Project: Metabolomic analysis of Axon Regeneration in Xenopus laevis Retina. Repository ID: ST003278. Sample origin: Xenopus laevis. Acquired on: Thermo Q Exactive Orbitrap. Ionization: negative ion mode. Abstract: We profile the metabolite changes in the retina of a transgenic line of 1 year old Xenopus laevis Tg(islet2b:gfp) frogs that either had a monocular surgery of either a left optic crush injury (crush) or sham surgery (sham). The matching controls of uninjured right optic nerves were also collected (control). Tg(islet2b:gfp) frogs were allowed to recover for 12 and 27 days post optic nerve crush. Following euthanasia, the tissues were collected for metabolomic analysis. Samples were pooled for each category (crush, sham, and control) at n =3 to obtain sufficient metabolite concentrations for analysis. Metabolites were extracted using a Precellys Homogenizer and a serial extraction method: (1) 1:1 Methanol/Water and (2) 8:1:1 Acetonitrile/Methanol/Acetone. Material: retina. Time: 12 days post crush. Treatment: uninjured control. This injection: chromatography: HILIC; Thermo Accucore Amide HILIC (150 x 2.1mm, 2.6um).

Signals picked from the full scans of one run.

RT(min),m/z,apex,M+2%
0.53,196.946,1.0e4,-
0.53,134.906,6.2e3,-
0.53,265.750,6.2e3,-
0.53,134.869,6.0e3,-
0.53,212.834,5.2e3,-
0.53,452.923,5.0e3,-
0.53,287.078,4.2e3,-
0.53,789.451,3.6e3,-
0.53,319.979,3.1e3,-
0.55,323.014,3.1e3,-
0.57,190.842,5.1e3,-
0.59,168.989,4.5e4,-
0.59,68.994,3.1e4,-
0.59,228.994,7.4e3,-
0.59,226.801,5.3e3,-
0.59,159.006,3.3e3,-
0.62,187.894,1.7e4,-
0.62,187.839,4.9e3,-
0.62,87.718,3.9e3,-
0.62,112.987,3.6e3,-
0.64,298.943,4.4e4,-
0.64,312.731,4.2e4,-
0.64,125.899,4.1e4,-
0.64,107.993,3.7e4,-
0.64,314.729,3.4e4,-
0.64,180.972,3.3e4,-
0.64,105.959,3.1e4,-
0.64,310.733,2.6e4,-
0.64,102.956,2.1e4,-
0.64,248.802,2.0e4,-
0.64,98.906,1.9e4,-
0.64,146.938,1.9e4,-
0.64,248.960,1.8e4,-
0.64,138.005,1.7e4,-
0.64,224.803,1.6e4,-
0.64,129.975,1.2e4,-
0.64,192.928,1.0e4,-
0.64,82.953,9.7e3,-
0.64,179.902,9.6e3,-
0.64,188.932,8.9e3,-
0.64,180.813,8.0e3,-
0.64,269.746,6.2e3,-
0.64,161.884,3.3e3,-
0.66,187.860,5.7e4,-
0.66,87.002,1.5e4,-
0.67,112.986,7.7e3,-
0.67,156.056,7.0e3,-
0.67,271.136,4.7e3,-
0.67,87.716,4.1e3,-
0.69,135.970,1.7e4,-
0.69,104.953,6.1e3,-
0.71,193.815,3.5e4,-
0.71,211.018,1.2e4,-
0.71,215.073,1.0e4,-
0.71,293.179,7.2e3,-
0.71,789.471,4.1e3,-
0.71,87.719,3.4e3,-
0.73,201.057,7.5e3,-
0.73,197.801,4.2e3,-
0.73,160.006,3.4e3,-
0.73,309.174,2.9e3,-
0.74,148.006,6.4e4,-
0.74,186.103,5.6e4,-
0.74,135.970,2.9e4,-
0.74,224.971,2.6e4,-
0.74,339.200,2.4e4,-
0.74,138.005,2.2e4,-
0.74,214.880,1.5e4,-
0.74,118.013,9.9e3,-
0.74,383.157,9.2e3,-
0.74,156.872,6.5e3,-
0.74,136.865,5.7e3,-
0.74,368.084,5.0e3,-
0.74,238.858,4.7e3,-
0.74,191.931,4.4e3,-
0.74,150.002,3.2e3,-
0.74,167.005,3.0e3,-
0.76,311.169,6.2e4,5
0.76,186.045,3.0e4,-
0.76,198.808,2.4e4,-
0.76,206.012,2.0e4,-
0.76,178.977,2.0e4,-
0.76,122.975,1.7e4,-
0.76,789.441,2.9e3,-
0.78,193.815,5.4e4,-
0.78,164.004,5.3e4,-
0.78,297.153,3.9e4,-
0.78,224.803,3.9e4,-
0.78,186.001,1.4e4,-
0.78,107.993,1.3e4,-
0.78,172.091,1.2e4,-
0.78,309.101,7.7e3,-
0.78,318.737,7.6e3,-
0.78,300.097,6.6e3,-
0.78,162.902,4.3e3,-
0.78,213.963,3.9e3,-
0.78,160.838,3.7e3,-
0.78,201.821,3.4e3,-
0.78,283.137,3.3e3,-
0.80,287.747,2.0e4,-
0.80,316.739,1.7e4,-
0.80,289.744,1.7e4,-
0.80,87.002,9.2e3,-
0.80,498.280,7.6e3,-
0.80,291.741,4.3e3,-
0.83,91.004,7.3e3,-
0.83,438.243,6.8e3,-
0.83,112.987,4.6e3,-
0.85,234.761,3.8e4,-
0.85,135.970,2.3e4,-
0.85,241.758,1.6e4,-
0.85,185.865,6.8e3,-
0.85,269.812,4.9e3,-
0.85,267.813,4.9e3,-
0.85,423.223,3.9e3,-
0.85,308.917,3.8e3,-
0.87,232.764,5.0e4,-
0.87,230.766,4.6e4,-
0.87,196.811,3.6e4,-
0.87,255.771,3.2e4,-
0.87,218.817,3.2e4,-
0.87,123.901,1.6e4,-
0.87,257.768,1.4e4,-
0.87,236.759,1.4e4,-
0.87,222.811,1.2e4,-
0.87,182.874,6.1e3,-
0.87,484.264,5.9e3,-
0.87,214.076,3.2e3,-
0.87,149.010,3.1e3,-
0.87,195.804,3.1e3,-
0.88,138.859,6.7e4,-
0.88,180.899,4.6e4,-
0.88,180.972,4.0e4,-
0.88,253.773,3.2e4,-
0.88,189.931,3.0e4,-
0.88,146.938,2.9e4,-
0.88,137.008,2.4e4,-
0.88,248.960,2.1e4,-
0.88,191.854,2.1e4,-
0.88,182.896,1.5e4,-
0.88,231.931,1.2e4,-
0.88,336.859,1.2e4,-
0.88,258.916,9.1e3,-
0.88,188.932,8.3e3,-
0.88,316.948,7.8e3,-
0.88,326.830,7.8e3,-
0.88,171.870,7.1e3,-
0.88,146.965,6.5e3,-
0.88,170.872,5.1e3,-
0.88,161.875,4.7e3,-
0.88,264.934,4.1e3,-
0.88,181.899,3.9e3,-
0.88,259.766,3.9e3,-
0.88,276.779,3.6e3,-
0.88,298.741,3.6e3,-
0.88,179.879,3.6e3,-
0.88,194.924,3.4e3,-
0.90,207.012,1.1e4,-
0.90,199.799,4.4e3,-
0.92,197.812,1.1e4,-
0.94,196.811,3.8e4,-
0.94,243.755,9.6e3,-
0.95,158.846,6.6e4,-
0.95,195.805,1.1e4,-
0.95,137.008,5.8e3,-
0.95,249.808,5.4e3,-
0.95,179.841,3.5e3,-
0.95,197.780,3.4e3,-
0.97,362.237,4.8e3,-
0.97,360.222,3.1e3,-
0.99,197.812,1.5e4,-
0.99,138.005,1.2e4,-
0.99,185.845,1.1e4,-
0.99,195.804,5.6e3,-
0.99,210.867,4.4e3,-
0.99,162.833,3.9e3,-
0.99,199.798,3.6e3,-
1.01,82.971,2.6e4,-
1.01,186.045,1.8e4,-
1.01,162.842,4.3e3,-
1.08,248.960,5.3e4,-
1.08,129.975,4.2e4,-
1.08,126.880,3.4e4,-
1.08,189.931,2.8e4,-
1.08,316.948,2.6e4,-
1.08,135.970,2.5e4,-
1.08,128.877,2.1e4,-
1.08,215.868,1.1e4,-
1.08,105.959,1.1e4,-
1.08,168.875,1.0e4,-
1.08,196.946,1.0e4,-
1.08,197.963,8.6e3,-
1.08,156.996,8.5e3,-
1.08,114.989,7.3e3,-
1.08,332.922,7.0e3,-
1.08,316.801,6.9e3,-
1.08,119.946,6.4e3,-
1.08,325.833,5.8e3,-
1.08,159.859,5.6e3,-
1.08,257.919,5.3e3,-
1.08,225.897,4.9e3,-
1.08,208.837,4.4e3,-
1.08,452.923,4.3e3,-
1.08,130.874,3.7e3,-
1.08,315.804,3.0e3,-
1.09,191.854,1.5e4,-
1.09,247.810,1.4e4,-
1.09,170.832,7.5e3,-
1.11,226.801,5.9e4,-
1.11,159.868,5.6e4,-
1.11,164.004,5.0e4,-
1.11,220.814,4.7e4,-
1.11,218.817,4.7e4,-
1.11,191.000,4.6e4,-
1.11,200.805,3.2e4,-
1.11,228.798,2.0e4,-
1.11,197.803,1.8e4,-
1.11,197.803,1.7e4,-
1.11,490.072,1.0e4,28
1.11,488.075,8.9e3,-
1.11,498.280,8.9e3,-
1.11,199.799,8.4e3,-
1.11,152.925,7.8e3,-
1.11,202.802,7.5e3,-
1.11,204.791,6.3e3,-
1.11,208.985,5.3e3,-
1.11,245.752,4.8e3,-
1.11,231.071,4.7e3,-
1.11,216.821,3.4e3,-
1.13,82.971,5.8e4,-
1.13,107.993,2.5e4,-
1.13,82.953,1.6e4,-
1.13,102.956,1.5e4,-
1.13,332.091,7.5e3,-
1.13,342.119,7.3e3,-
1.13,110.975,7.0e3,-
1.13,84.950,6.5e3,-
1.13,104.953,6.4e3,-
1.13,108.934,5.7e3,-
1.13,324.700,3.3e3,-
1.13,198.040,3.0e3,-
1.15,92.006,5.8e4,-
1.15,128.958,3.8e4,-
1.15,186.001,2.1e4,-
1.15,192.928,9.3e3,-
1.15,144.894,8.1e3,-
1.15,98.906,5.4e3,-
1.15,179.841,4.8e3,-
1.16,225.795,6.6e4,-
1.16,148.006,6.5e4,-
1.16,139.001,6.0e4,-
1.16,138.859,6.0e4,-
1.16,180.899,5.4e4,-
1.16,159.869,5.2e4,-
1.16,209.833,4.8e4,-
1.16,146.938,3.5e4,-
1.16,189.931,3.2e4,-
1.16,257.819,2.8e4,-
1.16,255.822,2.7e4,-
1.16,183.848,2.5e4,-
1.16,191.854,2.4e4,-
1.16,176.817,2.1e4,-
1.16,142.896,1.9e4,-
1.16,138.005,1.9e4,-
1.16,231.931,1.8e4,-
1.16,182.896,1.7e4,-
1.16,258.916,1.7e4,-
1.16,235.926,1.6e4,-
1.16,185.845,1.6e4,-
1.16,185.865,1.6e4,-
1.16,227.793,1.5e4,-
1.16,174.864,1.4e4,-
1.16,179.902,1.3e4,-
1.16,336.859,1.2e4,-
1.16,126.904,1.2e4,-
1.16,159.878,1.1e4,-
1.16,159.844,1.1e4,-
1.16,253.773,1.0e4,-
1.16,163.846,9.8e3,-
1.16,161.849,9.5e3,-
1.16,239.760,9.5e3,-
1.16,190.003,9.5e3,-
1.16,169.873,9.4e3,-
1.16,255.771,9.4e3,-
1.16,259.816,9.2e3,-
1.16,171.870,9.2e3,-
1.16,203.844,9.0e3,-
1.16,305.963,8.7e3,-
1.16,141.867,8.3e3,-
1.16,145.941,8.0e3,-
1.16,248.887,7.7e3,-
1.16,315.734,7.0e3,-
1.16,143.864,7.0e3,-
1.16,313.736,6.8e3,-
1.16,173.084,6.7e3,-
1.16,144.893,6.3e3,-
1.16,117.018,6.2e3,-
1.16,168.835,5.7e3,-
1.16,249.808,5.4e3,-
1.16,217.865,5.4e3,-
1.16,177.844,5.3e3,-
1.16,211.830,5.3e3,-
1.16,256.049,5.3e3,-
1.16,206.789,4.7e3,-
1.16,125.872,4.3e3,-
1.16,154.923,3.9e3,-
1.16,208.786,3.5e3,-
1.16,238.858,3.4e3,-
1.16,317.732,3.4e3,-
1.16,178.904,3.4e3,-
1.16,296.744,3.2e3,-
1.18,287.084,2.9e4,-
1.18,180.876,1.2e4,-
1.18,212.884,1.0e4,-
1.18,186.897,6.8e3,-
1.18,362.237,4.1e3,-
1.18,264.135,3.0e3,-
1.20,243.899,2.1e4,-
1.20,249.849,1.3e4,-
1.20,251.846,1.0e4,-
1.20,245.894,8.9e3,-
1.20,239.903,7.1e3,-
1.22,240.902,1.6e4,-
1.22,165.018,3.7e3,-
1.25,139.001,5.7e4,-
1.25,138.859,4.5e4,-
1.25,191.854,2.8e4,-
1.25,190.928,2.2e4,-
1.25,185.865,1.7e4,-
1.25,185.845,4.8e3,-
1.28,224.826,4.7e4,-
1.28,215.880,5.5e3,-
1.34,196.811,5.8e4,-
1.34,186.897,5.4e4,-
1.34,190.928,5.4e4,-
1.34,159.869,5.1e4,-
1.34,107.993,3.8e4,-
1.34,159.878,3.4e4,-
1.34,129.975,3.3e4,-
1.34,141.867,2.9e4,-
1.34,191.000,2.6e4,-
1.34,207.918,2.5e4,-
1.34,255.822,2.1e4,-
1.34,186.001,1.9e4,-
1.34,180.899,1.7e4,-
1.34,105.959,1.7e4,-
1.34,210.867,1.5e4,-
1.34,143.864,1.5e4,-
1.34,122.893,1.4e4,-
1.34,248.960,1.4e4,-
1.34,128.959,1.3e4,-
1.34,228.798,1.1e4,-
1.34,146.938,1.0e4,-
1.34,315.734,9.2e3,-
1.34,199.799,8.4e3,-
1.34,247.810,7.5e3,-
1.34,173.084,5.7e3,-
1.34,161.884,5.5e3,-
1.34,82.953,5.1e3,-
1.34,231.071,4.8e3,-
1.34,195.818,4.5e3,-
1.34,163.872,3.6e3,-
1.34,287.747,3.4e3,-
1.34,212.864,3.3e3,-
1.34,215.884,3.2e3,-
1.34,215.138,3.0e3,-
1.35,82.971,1.6e4,-
1.35,213.916,1.0e4,-
1.35,498.280,6.4e3,-
1.44,207.918,6.2e4,-
1.44,138.859,6.2e4,-
1.44,224.803,5.6e4,-
1.44,197.889,5.3e4,-
1.44,248.960,4.5e4,-
1.44,213.883,4.0e4,-
1.44,128.958,3.6e4,-
1.44,213.916,3.5e4,-
1.44,186.001,3.5e4,-
1.44,159.878,3.4e4,-
1.44,180.899,3.0e4,-
1.44,119.946,2.4e4,-
1.44,189.931,2.3e4,-
1.44,124.983,2.1e4,-
1.44,209.949,1.8e4,-
1.44,316.948,1.8e4,-
1.44,235.926,1.7e4,-
1.44,215.877,1.7e4,-
1.44,199.886,1.6e4,-
1.44,197.963,1.6e4,-
1.44,237.886,1.6e4,-
1.44,210.867,1.5e4,-
1.44,206.921,1.5e4,-
1.44,255.771,1.4e4,-
1.44,138.004,1.4e4,-
1.44,223.911,1.4e4,-
1.44,102.956,1.4e4,-
1.44,110.975,1.3e4,-
1.44,231.931,1.1e4,-
1.44,384.936,1.0e4,-
1.44,257.768,8.9e3,-
